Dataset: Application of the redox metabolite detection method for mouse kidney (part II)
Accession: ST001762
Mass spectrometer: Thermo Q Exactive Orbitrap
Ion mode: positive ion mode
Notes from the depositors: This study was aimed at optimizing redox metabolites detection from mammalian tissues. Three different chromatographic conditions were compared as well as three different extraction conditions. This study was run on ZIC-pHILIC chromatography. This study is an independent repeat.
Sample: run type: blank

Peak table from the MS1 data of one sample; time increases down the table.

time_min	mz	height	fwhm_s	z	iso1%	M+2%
19.69	314.146	1.9e4	9	-	-	-
19.71	300.910	2.4e4	16	-	-	-
19.71	256.933	1.9e4	10	-	-	-
19.74	280.162	3.3e4	48	-	-	-
19.76	126.052	2.9e4	39	-	-	-
19.76	350.892	2.6e4	13	-	-	-
19.76	123.080	2.5e4	18	-	-	-
19.76	189.123	2.4e4	9	-	-	-
19.76	654.829	2.2e4	10	-	-	-
19.76	187.200	2.2e4	16	-	-	-
19.76	195.138	2.0e4	12	-	-	-
19.76	262.165	1.9e4	9	-	-	-
19.79	372.875	3.1e4	43	-	-	-
19.79	330.845	2.7e4	43	-	-	-
19.79	548.864	2.7e4	28	-	-	-
19.79	638.764	2.6e4	18	-	-	-
19.79	111.117	2.6e4	25	-	-	-
19.79	256.165	2.5e4	10	-	-	-
19.79	156.077	2.4e4	12	-	-	-
19.79	676.811	2.4e4	13	-	-	-
19.79	319.895	2.3e4	28	-	-	-
19.79	405.300	2.3e4	31	-	-	-
19.79	237.169	2.2e4	15	-	-	-
19.81	128.948	3.2e4	46	-	-	-
19.81	262.143	2.3e4	33	-	-	-
19.81	178.969	2.3e4	9	-	-	-
19.81	137.984	2.2e4	18	-	-	-
19.84	390.831	2.7e4	73	-	-	-
19.84	187.945	2.4e4	24	-	-	-
19.84	344.227	2.3e4	12	-	-	-
19.84	656.774	2.2e4	9	-	-	-
19.86	685.202	2.9e4	18	-	-	-
19.86	213.185	2.2e4	18	-	-	-
19.86	154.122	2.2e4	36	-	-	-
19.86	78.013	2.1e4	30	-	-	-
19.89	592.828	3.3e4	33	-	-	-
19.89	203.143	2.8e4	214	-	-	-
19.89	494.815	2.7e4	43	-	-	-
19.91	159.065	2.4e4	9	-	-	-
19.91	253.923	2.2e4	19	-	-	-
19.91	160.133	2.1e4	27	-	-	-
19.91	125.060	2.1e4	19	-	-	-
19.94	74.060	3.1e4	63	-	-	-
19.94	200.951	3.1e4	90	-	-	-
19.94	364.894	2.8e4	34	-	-	-
19.94	173.153	2.7e4	15	-	-	-
19.94	342.861	2.3e4	13	-	-	-
19.94	229.235	2.3e4	12	-	-	-
19.96	644.768	2.9e4	34	-	-	-
19.96	128.950	2.3e4	18	-	-	-
19.96	406.862	2.3e4	37	-	-	-
19.96	256.175	1.9e4	13	-	-	-
19.99	137.096	2.9e4	36	-	-	-
19.99	257.247	2.5e4	45	-	-	-
19.99	204.123	2.3e4	32	-	-	-
20.01	606.767	3.1e4	51	-	-	-
20.01	363.897	3.0e4	10	-	-	-
20.01	628.749	2.3e4	24	-	-	-
20.01	112.095	2.1e4	10	-	-	-
20.01	262.165	1.9e4	7	-	-	-
20.01	136.076	1.8e4	27	-	-	-
20.04	550.217	2.6e4	28	-	-	-
20.04	540.796	2.6e4	44	-	-	-
20.04	445.120	2.3e4	16	-	-	-
20.04	155.070	2.2e4	15	-	-	-
20.04	112.112	1.9e4	10	-	-	-
20.06	124.097	2.1e4	16	-	-	-
20.06	150.027	2.1e4	24	-	-	-
20.06	142.142	1.8e4	9	-	-	-
20.09	405.299	2.2e4	22	-	-	-
20.11	203.143	2.5e4	30	-	-	-
20.14	344.227	3.2e4	12	-	-	-
20.14	256.165	3.0e4	15	-	-	-
20.14	332.005	2.9e4	56	-	-	-
20.14	187.133	2.6e4	22	-	-	-
20.16	488.809	2.7e4	33	-	-	-
20.16	198.962	2.4e4	24	-	-	-
20.16	187.200	2.2e4	30	-	-	-
20.16	210.112	1.9e4	21	-	-	-
20.19	382.844	2.4e4	33	-	-	-
20.19	242.175	2.2e4	24	-	-	-
20.19	177.112	1.9e4	21	-	-	-
20.21	229.235	2.6e4	9	-	-	-
20.21	173.128	2.0e4	15	-	-	-
20.24	181.122	3.2e4	33	-	-	-
20.26	256.175	2.8e4	26	-	-	-
20.26	522.824	2.4e4	9	-	-	-
20.26	223.980	2.3e4	13	-	-	-
20.29	192.958	2.0e4	9	-	-	-
20.31	339.131	2.2e4	15	-	-	-
20.34	187.133	2.1e4	8	-	-	-
20.34	140.997	1.9e4	12	-	-	-
20.36	191.128	2.4e4	23	-	-	-
20.36	363.897	2.3e4	14	-	-	-
20.36	156.003	2.3e4	21	-	-	-
20.41	122.060	2.4e4	63	-	-	-
20.41	379.874	2.2e4	21	-	-	-
20.41	234.148	2.1e4	26	-	-	-
20.44	759.221	2.1e4	15	-	-	-
20.44	155.070	2.1e4	18	-	-	-
20.46	275.956	1.6e4	11	-	-	-
20.49	314.146	2.2e4	21	-	-	-
20.49	234.922	2.0e4	9	-	-	-
20.49	199.997	1.9e4	17	-	-	-
20.51	154.123	2.8e4	24	-	-	-
20.51	262.143	2.6e4	15	-	-	-
20.51	198.962	1.9e4	18	-	-	-
20.51	200.201	1.7e4	27	-	-	-
20.54	398.872	2.1e4	8	-	-	-
20.56	256.165	2.4e4	15	-	-	-
20.56	494.848	2.3e4	11	-	-	-
20.56	124.097	2.2e4	20	-	-	-
20.56	237.169	2.1e4	23	-	-	-
20.56	210.112	2.1e4	29	-	-	-
20.59	144.102	2.7e4	23	-	-	-
20.59	275.943	2.6e4	39	-	-	-
20.59	187.945	1.7e4	9	-	-	-
20.61	419.892	2.4e4	30	-	-	-
20.61	218.138	2.3e4	14	-	-	-
20.64	127.087	1.8e4	33	-	-	-
20.64	342.861	1.6e4	12	-	-	-
20.66	91.054	2.2e4	12	-	-	-
20.66	344.227	2.2e4	15	-	-	-
20.66	499.204	2.2e4	8	-	-	-
20.69	418.855	2.2e4	18	-	-	-
20.69	536.862	2.1e4	23	-	-	-
20.69	124.040	2.1e4	23	-	-	-
20.71	142.142	2.2e4	21	-	-	-
20.71	227.200	2.1e4	14	-	-	-
20.74	405.299	2.6e4	23	-	-	-
20.74	156.974	2.0e4	12	-	-	-
20.74	151.075	1.9e4	9	-	-	-
20.76	182.009	2.3e4	10	-	-	-
20.76	390.831	2.0e4	6	-	-	-
20.76	367.911	1.9e4	21	-	-	-
20.76	195.138	1.8e4	14	-	-	-
20.79	390.867	2.4e4	13	-	-	-
20.79	150.027	2.2e4	9	-	-	-
20.79	173.153	1.8e4	14	-	-	-
20.84	159.065	2.9e4	20	-	-	-
20.84	107.070	2.2e4	15	-	-	-
20.89	221.074	2.0e4	33	-	-	-
20.91	248.185	1.7e4	20	-	-	-
